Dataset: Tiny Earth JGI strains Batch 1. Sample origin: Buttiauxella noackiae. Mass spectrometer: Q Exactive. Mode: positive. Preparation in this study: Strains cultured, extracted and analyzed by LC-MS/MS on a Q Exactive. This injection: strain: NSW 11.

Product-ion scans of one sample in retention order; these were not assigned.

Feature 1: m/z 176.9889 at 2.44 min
70.067, 11 / 98.978, 100 / 116.989, 48 / 119.022, 5 / 120.084, 11 / 131.004, 4 / 132.961, 32 / 134.999, 8 / 145.001, 3 / 146.063, 16 / 146.977, 5 / 149.027, 10 / 150.972, 17 / 159.000, 8 / 161.016, 4 / 161.033, 5 / 163.022, 12 / 169.101, 4 / 172.996, 4

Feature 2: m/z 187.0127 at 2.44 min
70.067, 16 / 98.978, 100 / 110.074, 4 / 116.989, 46 / 119.022, 6 / 120.084, 12 / 131.005, 4 / 132.961, 38 / 134.999, 8 / 146.063, 22 / 146.977, 7 / 149.027, 7 / 150.972, 18 / 159.000, 7 / 161.033, 5 / 163.022, 16 / 169.101, 5 / 172.996, 5 / 177.011, 12 / 177.038, 5 / 181.033, 5 / 187.012, 4

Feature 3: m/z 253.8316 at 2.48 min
57.072, 16 / 70.067, 100 / 73.049, 22 / 84.083, 23 / 86.099, 20 / 91.060, 15 / 98.978, 13 / 107.052, 13 / 110.074, 69 / 120.084, 12 / 132.962, 23 / 136.079, 43 / 149.027, 24 / 156.081, 16 / 166.065, 13 / 191.976, 32 / 194.133, 22 / 195.118, 37 / 225.048, 17 / 235.124, 33 / 239.101, 13 / 251.156, 60

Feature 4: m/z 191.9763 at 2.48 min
70.067, 17 / 98.978, 100 / 110.074, 5 / 116.989, 47 / 119.022, 6 / 120.084, 11 / 132.961, 39 / 135.000, 8 / 146.063, 24 / 146.977, 7 / 149.027, 7 / 150.972, 19 / 159.000, 6 / 161.033, 5 / 163.022, 16 / 169.101, 6 / 172.996, 5 / 177.011, 12 / 177.038, 5 / 181.033, 6 / 188.075, 19 / 191.976, 23

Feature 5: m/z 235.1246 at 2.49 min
57.072, 17 / 70.067, 100 / 73.049, 19 / 84.083, 21 / 86.099, 26 / 98.978, 34 / 110.074, 61 / 116.989, 16 / 132.962, 59 / 136.079, 37 / 146.063, 26 / 149.027, 33 / 150.972, 32 / 156.081, 15 / 172.997, 16 / 188.075, 30 / 191.976, 69 / 194.133, 21 / 195.117, 36 / 211.149, 18 / 225.048, 18 / 235.124, 36

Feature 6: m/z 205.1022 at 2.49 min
70.067, 26 / 86.099, 6 / 98.978, 100 / 110.074, 9 / 116.989, 46 / 118.068, 6 / 131.005, 6 / 132.961, 47 / 135.000, 9 / 136.079, 6 / 144.084, 7 / 145.001, 6 / 146.063, 34 / 146.977, 8 / 149.027, 9 / 150.972, 23 / 163.022, 14 / 172.996, 6 / 177.011, 12 / 177.038, 7 / 188.075, 20 / 191.976, 24

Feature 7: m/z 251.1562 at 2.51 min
57.072, 15 / 70.068, 100 / 73.049, 20 / 84.083, 24 / 86.099, 22 / 91.060, 15 / 98.978, 13 / 107.052, 11 / 110.074, 68 / 132.962, 30 / 136.079, 37 / 149.027, 24 / 150.973, 13 / 156.081, 15 / 166.065, 13 / 191.976, 37 / 194.133, 25 / 195.118, 40 / 225.048, 15 / 235.124, 28 / 239.100, 12 / 251.156, 62

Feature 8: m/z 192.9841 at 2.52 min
70.067, 18 / 98.978, 100 / 110.074, 6 / 116.989, 44 / 119.022, 6 / 120.084, 13 / 131.005, 4 / 132.961, 36 / 135.000, 7 / 145.001, 4 / 146.063, 22 / 146.977, 5 / 149.027, 7 / 150.972, 16 / 159.000, 5 / 161.033, 5 / 163.022, 12 / 169.101, 5 / 172.996, 4 / 177.011, 11 / 177.038, 4 / 188.075, 15

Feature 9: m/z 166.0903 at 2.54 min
70.067, 8 / 98.978, 100 / 116.989, 39 / 119.022, 4 / 120.083, 11 / 131.004, 3 / 132.961, 27 / 134.999, 5 / 146.063, 12 / 146.977, 4 / 149.027, 8 / 150.972, 11 / 159.000, 11 / 161.015, 3 / 161.033, 4 / 163.022, 10

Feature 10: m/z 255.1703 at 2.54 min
57.072, 15 / 70.068, 100 / 73.049, 20 / 84.083, 24 / 86.099, 21 / 91.060, 14 / 98.978, 11 / 107.052, 12 / 110.074, 76 / 120.084, 15 / 132.962, 20 / 136.079, 40 / 149.027, 19 / 156.081, 15 / 166.065, 14 / 178.138, 11 / 191.976, 29 / 194.134, 31 / 195.118, 49 / 225.048, 20 / 235.124, 33 / 251.156, 63

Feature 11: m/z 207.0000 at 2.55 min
70.067, 25 / 86.099, 7 / 98.978, 100 / 110.074, 11 / 116.989, 51 / 118.068, 7 / 131.005, 7 / 132.961, 51 / 135.000, 10 / 136.079, 8 / 144.084, 7 / 145.001, 7 / 146.063, 37 / 146.977, 8 / 149.027, 10 / 150.972, 25 / 163.022, 16 / 177.011, 13 / 177.038, 8 / 188.075, 25 / 191.976, 30 / 195.117, 9

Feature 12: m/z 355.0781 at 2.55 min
70.068, 72 / 71.088, 13 / 73.049, 98 / 84.083, 30 / 86.099, 19 / 91.060, 100 / 98.987, 18 / 103.078, 20 / 104.995, 23 / 110.074, 45 / 115.090, 16 / 129.106, 22 / 149.027, 25 / 156.081, 16 / 167.060, 16 / 187.000, 19 / 235.125, 13 / 269.005, 31 / 285.016, 72 / 286.016, 15 / 299.069, 30 / 355.078, 69

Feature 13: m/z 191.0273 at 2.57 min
70.067, 18 / 98.978, 100 / 110.074, 6 / 116.989, 45 / 119.022, 5 / 120.084, 14 / 132.961, 38 / 135.000, 8 / 144.084, 5 / 146.063, 24 / 146.977, 6 / 149.027, 7 / 150.972, 17 / 159.000, 6 / 161.033, 4 / 163.022, 13 / 169.101, 5 / 172.996, 5 / 177.011, 12 / 177.038, 5 / 181.033, 4 / 188.075, 18

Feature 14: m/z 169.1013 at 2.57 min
70.067, 10 / 98.978, 100 / 110.074, 3 / 116.989, 41 / 119.022, 4 / 120.083, 12 / 131.004, 4 / 132.961, 29 / 134.999, 6 / 144.084, 3 / 146.063, 14 / 146.977, 5 / 149.027, 10 / 150.972, 13 / 159.000, 11 / 161.015, 3 / 161.033, 5 / 163.022, 11 / 169.101, 4

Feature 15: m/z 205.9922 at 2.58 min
70.067, 30 / 86.099, 8 / 98.978, 100 / 110.074, 13 / 116.989, 49 / 118.068, 9 / 132.961, 53 / 135.000, 10 / 136.079, 9 / 144.084, 8 / 145.001, 7 / 146.063, 44 / 146.977, 9 / 149.027, 11 / 150.972, 27 / 163.022, 17 / 172.996, 8 / 177.011, 15 / 177.038, 8 / 188.075, 31 / 191.976, 36 / 195.117, 12

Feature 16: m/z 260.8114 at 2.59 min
57.072, 13 / 70.067, 100 / 73.049, 18 / 84.083, 26 / 86.099, 21 / 91.060, 14 / 104.995, 12 / 107.052, 13 / 110.074, 87 / 132.962, 17 / 136.079, 37 / 149.027, 19 / 156.081, 18 / 166.065, 17 / 178.138, 11 / 191.976, 21 / 194.133, 36 / 195.118, 56 / 225.048, 11 / 235.124, 26 / 251.156, 70 / 254.167, 99

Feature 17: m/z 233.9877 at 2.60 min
57.072, 15 / 70.067, 100 / 73.049, 13 / 84.083, 21 / 86.099, 25 / 98.978, 41 / 110.074, 62 / 116.989, 16 / 132.962, 49 / 136.079, 29 / 146.064, 19 / 149.027, 22 / 150.972, 22 / 156.081, 12 / 163.022, 9 / 166.065, 12 / 172.997, 10 / 188.075, 16 / 191.976, 37 / 194.133, 24 / 195.118, 36 / 211.149, 11

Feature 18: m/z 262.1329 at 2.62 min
57.072, 12 / 70.068, 94 / 73.049, 19 / 84.083, 22 / 86.099, 21 / 91.060, 13 / 107.052, 11 / 110.074, 84 / 132.962, 14 / 136.079, 33 / 149.027, 17 / 156.081, 15 / 166.065, 15 / 178.138, 12 / 191.976, 17 / 194.134, 39 / 195.118, 61 / 225.048, 12 / 235.124, 22 / 251.156, 67 / 254.167, 100 / 255.171, 11

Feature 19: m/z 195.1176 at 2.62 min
70.067, 23 / 98.978, 100 / 110.074, 8 / 116.989, 46 / 119.022, 6 / 120.084, 18 / 132.961, 43 / 135.000, 9 / 144.084, 6 / 146.063, 31 / 146.977, 7 / 149.027, 8 / 150.972, 21 / 159.000, 6 / 161.033, 5 / 163.022, 16 / 172.996, 6 / 177.011, 12 / 181.033, 5 / 188.075, 22 / 191.976, 24 / 195.117, 7

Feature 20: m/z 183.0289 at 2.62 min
70.067, 14 / 86.099, 3 / 98.978, 100 / 110.074, 5 / 116.989, 39 / 119.022, 4 / 120.084, 13 / 131.005, 3 / 132.961, 31 / 134.999, 6 / 146.063, 17 / 146.977, 5 / 149.027, 6 / 150.972, 14 / 159.000, 7 / 161.033, 4 / 163.022, 12 / 169.101, 4 / 172.996, 4 / 177.011, 11 / 177.038, 4 / 181.033, 3

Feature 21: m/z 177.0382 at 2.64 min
70.067, 12 / 98.978, 100 / 110.074, 4 / 116.989, 41 / 119.022, 5 / 120.084, 12 / 132.961, 29 / 134.999, 6 / 146.063, 16 / 146.977, 5 / 149.027, 9 / 150.972, 15 / 159.000, 9 / 161.016, 3 / 161.033, 5 / 163.022, 12 / 169.101, 4 / 172.996, 4 / 177.038, 3

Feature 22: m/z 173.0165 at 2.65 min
70.067, 11 / 98.978, 100 / 110.074, 4 / 112.994, 3 / 116.989, 43 / 119.022, 5 / 120.084, 13 / 131.004, 4 / 132.961, 29 / 134.999, 7 / 144.084, 3 / 146.063, 15 / 146.977, 5 / 149.027, 10 / 150.972, 14 / 159.000, 10 / 161.016, 4 / 161.033, 4 / 163.022, 12 / 169.101, 4

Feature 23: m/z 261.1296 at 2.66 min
57.072, 10 / 70.068, 86 / 73.049, 17 / 84.083, 21 / 86.099, 18 / 91.060, 11 / 110.074, 79 / 132.962, 15 / 136.079, 27 / 149.027, 13 / 156.081, 14 / 166.065, 16 / 178.138, 12 / 191.976, 14 / 194.134, 43 / 195.118, 65 / 223.161, 10 / 235.124, 19 / 251.156, 62 / 254.167, 100 / 255.171, 11 / 261.129, 24

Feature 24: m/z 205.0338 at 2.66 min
70.067, 31 / 86.099, 8 / 98.978, 100 / 110.074, 14 / 116.989, 46 / 118.068, 7 / 132.961, 49 / 135.000, 9 / 136.079, 8 / 144.084, 8 / 145.001, 7 / 146.063, 41 / 146.977, 8 / 149.027, 10 / 150.972, 23 / 163.022, 15 / 177.011, 12 / 177.038, 7 / 188.075, 26 / 191.976, 28 / 194.133, 10 / 195.117, 14

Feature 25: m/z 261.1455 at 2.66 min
70.068, 58 / 73.049, 10 / 84.083, 14 / 86.099, 14 / 110.074, 55 / 132.962, 12 / 136.079, 21 / 149.027, 10 / 156.081, 10 / 166.065, 12 / 178.138, 11 / 191.976, 13 / 194.134, 36 / 195.118, 52 / 223.161, 9 / 225.048, 8 / 235.125, 17 / 246.212, 8 / 251.156, 58 / 252.160, 7 / 254.167, 100 / 255.171, 11

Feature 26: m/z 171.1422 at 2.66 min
70.067, 10 / 98.978, 100 / 110.074, 4 / 116.989, 44 / 119.022, 5 / 120.084, 13 / 131.004, 3 / 132.961, 29 / 134.999, 6 / 144.084, 3 / 146.063, 15 / 146.977, 5 / 149.027, 9 / 150.972, 14 / 159.000, 11 / 161.015, 4 / 161.033, 5 / 163.022, 11 / 169.101, 4

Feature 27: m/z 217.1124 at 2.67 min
70.067, 74 / 84.083, 16 / 86.099, 20 / 98.978, 87 / 110.074, 46 / 116.989, 42 / 118.068, 23 / 132.962, 78 / 136.079, 20 / 144.084, 20 / 145.001, 13 / 146.064, 100 / 146.977, 15 / 149.027, 18 / 150.972, 38 / 163.022, 21 / 177.011, 13 / 188.075, 45 / 191.976, 48 / 194.133, 28 / 195.117, 38 / 211.149, 13

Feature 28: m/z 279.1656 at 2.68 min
70.068, 64 / 73.049, 11 / 84.083, 15 / 86.099, 14 / 91.060, 8 / 110.074, 68 / 136.065, 7 / 136.079, 23 / 149.027, 9 / 156.081, 12 / 166.065, 13 / 167.122, 13 / 178.138, 12 / 194.134, 44 / 195.118, 66 / 196.121, 8 / 223.161, 9 / 235.124, 11 / 251.156, 60 / 254.167, 100 / 255.171, 12 / 261.129, 22

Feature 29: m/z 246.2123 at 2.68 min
57.072, 12 / 70.067, 100 / 73.049, 15 / 84.083, 23 / 86.099, 24 / 98.978, 16 / 110.074, 82 / 132.962, 34 / 136.079, 32 / 149.027, 21 / 150.972, 18 / 156.081, 16 / 166.065, 21 / 178.138, 15 / 191.976, 36 / 194.133, 54 / 195.117, 75 / 211.149, 15 / 223.160, 13 / 225.048, 13 / 235.124, 26 / 246.212, 13

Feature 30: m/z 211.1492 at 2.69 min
70.067, 33 / 86.099, 9 / 98.978, 100 / 110.074, 20 / 116.989, 48 / 118.068, 11 / 132.961, 53 / 135.000, 10 / 136.079, 10 / 144.084, 11 / 145.001, 8 / 146.063, 55 / 146.977, 9 / 149.027, 12 / 150.972, 27 / 163.022, 17 / 177.011, 12 / 177.038, 8 / 188.075, 33 / 191.976, 32 / 194.133, 18 / 195.117, 22

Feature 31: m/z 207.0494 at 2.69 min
70.067, 33 / 84.083, 6 / 86.099, 8 / 98.978, 100 / 110.074, 16 / 116.989, 47 / 118.068, 8 / 132.961, 47 / 135.000, 8 / 136.079, 8 / 144.084, 8 / 145.001, 6 / 146.063, 38 / 146.977, 7 / 149.027, 8 / 150.972, 21 / 163.022, 13 / 177.011, 9 / 188.075, 21 / 191.976, 22 / 194.133, 10 / 195.117, 12

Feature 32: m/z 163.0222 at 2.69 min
70.067, 8 / 98.978, 100 / 116.989, 38 / 119.022, 4 / 120.083, 11 / 132.961, 24 / 134.999, 5 / 146.063, 11 / 146.977, 3 / 149.026, 6 / 150.972, 8 / 159.000, 13 / 161.033, 4 / 163.021, 10

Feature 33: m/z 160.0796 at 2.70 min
70.067, 7 / 98.978, 100 / 116.989, 35 / 119.022, 4 / 120.083, 11 / 132.961, 22 / 134.999, 4 / 146.063, 10 / 149.027, 6 / 150.972, 7

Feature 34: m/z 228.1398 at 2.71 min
70.067, 100 / 84.083, 20 / 86.099, 29 / 98.978, 82 / 110.074, 74 / 116.989, 40 / 131.005, 13 / 132.961, 92 / 136.079, 30 / 146.063, 26 / 146.977, 13 / 149.027, 23 / 150.972, 44 / 156.080, 15 / 163.022, 13 / 166.065, 19 / 188.075, 28 / 191.976, 61 / 194.133, 67 / 195.117, 88 / 211.149, 20 / 223.160, 14

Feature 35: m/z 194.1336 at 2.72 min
70.067, 22 / 86.099, 6 / 98.978, 100 / 110.074, 10 / 116.989, 45 / 119.022, 6 / 120.084, 15 / 132.961, 43 / 135.000, 8 / 144.084, 6 / 145.001, 5 / 146.063, 31 / 146.977, 7 / 149.027, 7 / 150.972, 19 / 159.000, 7 / 163.022, 15 / 169.101, 6 / 177.011, 12 / 188.075, 22 / 191.976, 22 / 194.133, 11

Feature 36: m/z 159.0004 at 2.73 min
70.067, 7 / 98.978, 100 / 116.989, 35 / 119.022, 3 / 120.083, 11 / 132.961, 22 / 134.999, 4 / 146.063, 10 / 146.977, 3 / 149.027, 7 / 150.972, 7 / 159.000, 14

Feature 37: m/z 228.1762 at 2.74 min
70.067, 100 / 84.083, 19 / 86.099, 28 / 98.978, 80 / 110.074, 74 / 116.989, 39 / 132.961, 82 / 136.079, 27 / 146.063, 26 / 149.027, 22 / 150.972, 43 / 156.080, 15 / 163.022, 15 / 166.065, 22 / 177.011, 13 / 178.138, 14 / 188.075, 28 / 191.976, 61 / 194.133, 80 / 195.117, 95 / 211.149, 22 / 223.160, 14

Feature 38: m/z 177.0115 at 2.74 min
70.067, 13 / 86.099, 3 / 98.978, 100 / 101.011, 3 / 110.074, 5 / 116.989, 41 / 119.022, 5 / 120.084, 14 / 132.961, 28 / 134.999, 6 / 144.084, 3 / 145.001, 3 / 146.063, 17 / 146.977, 4 / 149.027, 10 / 150.972, 14 / 159.000, 9 / 161.033, 4 / 163.022, 11 / 169.101, 4 / 172.996, 3 / 177.011, 10

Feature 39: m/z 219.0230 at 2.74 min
70.067, 75 / 84.083, 14 / 86.099, 21 / 98.978, 73 / 110.074, 52 / 116.989, 31 / 118.068, 25 / 132.961, 77 / 136.079, 22 / 144.084, 20 / 145.001, 11 / 146.063, 100 / 146.977, 15 / 149.027, 16 / 150.972, 37 / 163.022, 14 / 166.065, 16 / 188.075, 50 / 191.976, 46 / 194.133, 53 / 195.117, 61 / 211.149, 16

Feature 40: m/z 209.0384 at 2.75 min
70.067, 39 / 84.083, 7 / 86.099, 11 / 98.978, 100 / 110.074, 24 / 116.989, 43 / 118.068, 11 / 132.961, 56 / 136.079, 11 / 144.084, 11 / 145.001, 7 / 146.063, 58 / 146.977, 9 / 149.027, 10 / 150.972, 26 / 163.022, 16 / 166.065, 8 / 177.011, 9 / 188.075, 31 / 191.976, 27 / 194.133, 22 / 195.117, 25

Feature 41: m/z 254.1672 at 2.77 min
70.068, 36 / 73.049, 6 / 84.083, 7 / 86.099, 10 / 110.074, 37 / 132.962, 6 / 136.079, 13 / 149.027, 5 / 156.081, 6 / 166.065, 10 / 167.122, 5 / 178.138, 8 / 191.976, 8 / 194.134, 33 / 195.118, 44 / 223.161, 7 / 235.124, 10 / 237.140, 5 / 246.212, 8 / 251.156, 56 / 252.160, 7 / 254.167, 100

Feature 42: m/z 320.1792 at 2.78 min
57.072, 16 / 70.068, 100 / 71.088, 11 / 73.049, 49 / 84.083, 45 / 86.099, 20 / 91.060, 46 / 98.978, 14 / 98.987, 12 / 103.078, 19 / 104.995, 13 / 110.074, 84 / 115.090, 15 / 129.106, 22 / 149.027, 27 / 156.081, 25 / 235.125, 21 / 261.130, 14 / 269.005, 12 / 285.017, 36 / 299.069, 26 / 320.180, 15

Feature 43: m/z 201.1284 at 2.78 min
70.067, 31 / 86.099, 9 / 98.978, 100 / 110.074, 18 / 116.989, 45 / 118.068, 7 / 120.084, 20 / 132.961, 47 / 135.000, 8 / 136.079, 7 / 144.084, 8 / 146.063, 44 / 146.977, 8 / 149.027, 8 / 150.972, 21 / 163.022, 14 / 166.065, 7 / 177.011, 11 / 188.075, 29 / 191.976, 27 / 194.133, 15 / 195.117, 18

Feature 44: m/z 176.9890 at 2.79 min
70.067, 12 / 86.099, 3 / 98.978, 100 / 101.011, 3 / 110.074, 5 / 116.989, 42 / 119.022, 5 / 120.083, 16 / 131.004, 3 / 132.961, 29 / 134.999, 6 / 144.084, 3 / 145.001, 3 / 146.063, 18 / 146.977, 4 / 149.027, 8 / 150.972, 14 / 159.000, 9 / 161.015, 3 / 161.033, 5 / 163.022, 11 / 169.101, 4

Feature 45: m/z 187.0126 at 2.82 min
70.067, 18 / 86.099, 5 / 98.978, 100 / 110.074, 9 / 116.989, 42 / 119.022, 5 / 120.084, 18 / 132.961, 34 / 134.999, 7 / 136.079, 5 / 144.084, 5 / 145.001, 4 / 146.063, 25 / 146.977, 6 / 149.027, 6 / 150.972, 16 / 159.000, 8 / 161.033, 5 / 163.022, 14 / 169.101, 5 / 177.011, 12 / 177.038, 4

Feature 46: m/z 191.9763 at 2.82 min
70.067, 20 / 86.099, 5 / 98.978, 100 / 110.074, 11 / 116.989, 46 / 119.022, 6 / 120.084, 20 / 132.961, 38 / 134.999, 7 / 136.079, 5 / 144.084, 5 / 146.063, 30 / 146.977, 7 / 149.027, 7 / 150.972, 18 / 159.000, 7 / 163.022, 15 / 166.065, 5 / 169.101, 6 / 177.011, 11 / 188.075, 23 / 191.976, 22

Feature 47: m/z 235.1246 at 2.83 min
70.067, 85 / 84.083, 16 / 86.099, 33 / 98.978, 27 / 110.074, 100 / 116.989, 12 / 132.961, 43 / 136.065, 11 / 136.079, 32 / 146.063, 22 / 149.027, 17 / 150.972, 19 / 156.080, 11 / 166.065, 36 / 178.138, 28 / 188.075, 25 / 191.976, 43 / 194.133, 23 / 195.117, 49 / 211.149, 22 / 223.160, 28 / 235.124, 20

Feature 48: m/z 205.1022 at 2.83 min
70.067, 30 / 86.099, 9 / 98.978, 100 / 110.074, 23 / 116.989, 47 / 118.068, 8 / 132.961, 51 / 135.000, 8 / 136.079, 10 / 144.084, 10 / 145.001, 8 / 146.063, 50 / 146.977, 8 / 149.027, 9 / 150.972, 23 / 163.022, 16 / 166.065, 10 / 177.011, 10 / 177.038, 7 / 188.075, 30 / 191.976, 27 / 195.117, 13

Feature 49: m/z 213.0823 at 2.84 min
70.067, 42 / 86.099, 16 / 98.978, 100 / 110.074, 36 / 116.989, 47 / 118.068, 14 / 132.961, 61 / 136.079, 13 / 144.084, 13 / 145.001, 11 / 146.063, 67 / 146.977, 12 / 149.027, 12 / 150.972, 31 / 163.022, 18 / 166.065, 18 / 177.011, 14 / 178.138, 11 / 188.075, 42 / 191.976, 40 / 195.117, 20 / 211.149, 11

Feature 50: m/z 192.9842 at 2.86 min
70.067, 20 / 86.099, 7 / 98.978, 100 / 110.074, 12 / 116.989, 45 / 119.022, 6 / 120.084, 25 / 132.961, 36 / 134.999, 7 / 136.079, 5 / 144.084, 6 / 146.063, 29 / 146.977, 6 / 149.027, 6 / 150.972, 17 / 159.000, 7 / 161.033, 5 / 163.022, 14 / 166.065, 7 / 177.011, 12 / 177.038, 5 / 188.075, 24

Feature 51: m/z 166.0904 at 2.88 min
70.067, 10 / 86.099, 3 / 98.978, 100 / 110.074, 4 / 116.989, 33 / 119.022, 3 / 120.084, 17 / 132.961, 22 / 135.000, 4 / 146.063, 12 / 149.027, 5 / 150.972, 7 / 159.000, 10 / 161.033, 3 / 163.022, 7

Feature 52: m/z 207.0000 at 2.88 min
70.067, 31 / 86.099, 12 / 98.978, 100 / 110.074, 29 / 116.989, 46 / 118.068, 9 / 132.961, 48 / 135.000, 8 / 136.079, 11 / 144.084, 9 / 145.001, 8 / 146.063, 48 / 146.977, 8 / 149.027, 9 / 150.972, 24 / 163.022, 15 / 166.065, 14 / 177.011, 12 / 178.138, 8 / 188.075, 30 / 191.976, 28 / 195.117, 14

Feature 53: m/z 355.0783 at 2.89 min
70.068, 99 / 73.049, 92 / 84.083, 48 / 86.099, 31 / 91.060, 100 / 98.987, 17 / 103.078, 23 / 104.995, 22 / 110.074, 47 / 115.090, 18 / 129.106, 35 / 149.027, 28 / 156.081, 17 / 167.060, 17 / 187.000, 17 / 244.135, 19 / 261.130, 55 / 269.005, 25 / 285.017, 78 / 299.069, 32 / 320.179, 43 / 355.078, 62

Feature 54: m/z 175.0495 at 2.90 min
70.067, 11 / 86.099, 4 / 98.978, 100 / 110.074, 6 / 116.989, 40 / 118.068, 3 / 119.022, 4 / 120.084, 20 / 132.961, 26 / 134.999, 6 / 144.084, 3 / 146.063, 18 / 146.977, 4 / 149.027, 8 / 150.972, 13 / 159.000, 11 / 161.033, 5 / 163.022, 10 / 166.065, 4 / 169.101, 4

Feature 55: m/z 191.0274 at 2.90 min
70.067, 22 / 86.099, 7 / 98.978, 100 / 110.074, 12 / 116.989, 39 / 119.022, 5 / 120.084, 23 / 132.961, 32 / 135.000, 5 / 136.079, 4 / 144.084, 4 / 145.001, 4 / 146.063, 25 / 146.977, 5 / 149.027, 5 / 150.972, 12 / 159.000, 5 / 163.022, 10 / 166.065, 5 / 169.101, 4 / 177.011, 6 / 188.075, 16

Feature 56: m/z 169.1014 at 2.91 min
70.067, 10 / 86.099, 3 / 98.978, 100 / 110.074, 5 / 116.989, 37 / 119.022, 4 / 120.084, 21 / 132.961, 23 / 134.999, 5 / 144.084, 3 / 146.063, 15 / 146.977, 3 / 149.027, 7 / 150.972, 9 / 159.000, 11 / 161.033, 4 / 163.022, 8

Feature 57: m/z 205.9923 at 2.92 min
70.067, 31 / 86.099, 15 / 98.978, 100 / 110.074, 32 / 116.989, 47 / 118.068, 9 / 132.961, 51 / 135.000, 9 / 136.079, 12 / 144.084, 11 / 145.001, 8 / 146.063, 56 / 146.977, 9 / 149.027, 10 / 150.972, 25 / 163.022, 17 / 166.065, 18 / 177.011, 16 / 178.138, 11 / 188.075, 38 / 191.976, 34 / 195.117, 18

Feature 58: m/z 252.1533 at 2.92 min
70.067, 42 / 73.049, 7 / 84.083, 8 / 86.099, 27 / 107.052, 5 / 110.074, 100 / 111.077, 5 / 120.084, 5 / 132.961, 8 / 136.065, 7 / 136.079, 20 / 138.069, 6 / 149.027, 7 / 166.065, 33 / 178.138, 32 / 191.976, 10 / 194.133, 6 / 195.117, 35 / 223.160, 29 / 225.048, 5 / 234.129, 12 / 235.124, 8

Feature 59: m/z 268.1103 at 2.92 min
70.067, 23 / 84.083, 4 / 86.099, 14 / 107.052, 3 / 110.074, 59 / 111.077, 3 / 136.065, 4 / 136.079, 11 / 138.069, 3 / 149.027, 3 / 166.065, 18 / 178.138, 18 / 195.117, 18 / 223.160, 15 / 234.129, 6 / 235.124, 4 / 251.156, 100 / 252.160, 13 / 254.167, 18 / 261.129, 13

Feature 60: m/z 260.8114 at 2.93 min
70.067, 19 / 84.083, 4 / 86.099, 14 / 110.074, 58 / 111.077, 3 / 132.961, 3 / 136.065, 4 / 136.079, 9 / 138.069, 3 / 149.027, 3 / 166.065, 19 / 178.138, 19 / 191.976, 4 / 194.133, 3 / 195.117, 19 / 223.160, 14 / 234.129, 6 / 235.124, 4 / 251.156, 100 / 252.160, 12 / 254.167, 20

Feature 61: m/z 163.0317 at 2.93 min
70.067, 8 / 98.978, 100 / 110.074, 4 / 116.989, 31 / 119.022, 3 / 120.084, 18 / 132.961, 21 / 134.999, 4 / 146.063, 11 / 146.977, 3 / 149.027, 5 / 150.972, 6 / 159.000, 14 / 161.033, 4

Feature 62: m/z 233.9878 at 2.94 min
57.072, 6 / 70.067, 51 / 84.083, 9 / 86.099, 32 / 98.978, 19 / 110.074, 100 / 116.989, 8 / 132.961, 24 / 136.065, 8 / 136.079, 21 / 138.069, 6 / 141.106, 6 / 146.063, 11 / 149.027, 9 / 150.972, 10 / 166.065, 39 / 178.138, 31 / 188.075, 11 / 191.976, 21 / 195.117, 34 / 211.149, 6 / 223.160, 33

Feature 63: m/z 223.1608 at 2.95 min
70.067, 54 / 86.099, 29 / 98.978, 56 / 110.074, 82 / 116.989, 26 / 118.068, 23 / 132.961, 59 / 136.065, 9 / 136.079, 23 / 144.084, 20 / 145.001, 9 / 146.063, 100 / 149.027, 10 / 150.972, 28 / 163.022, 9 / 166.065, 39 / 177.011, 10 / 178.138, 28 / 188.075, 51 / 191.976, 37 / 195.117, 38 / 223.160, 33
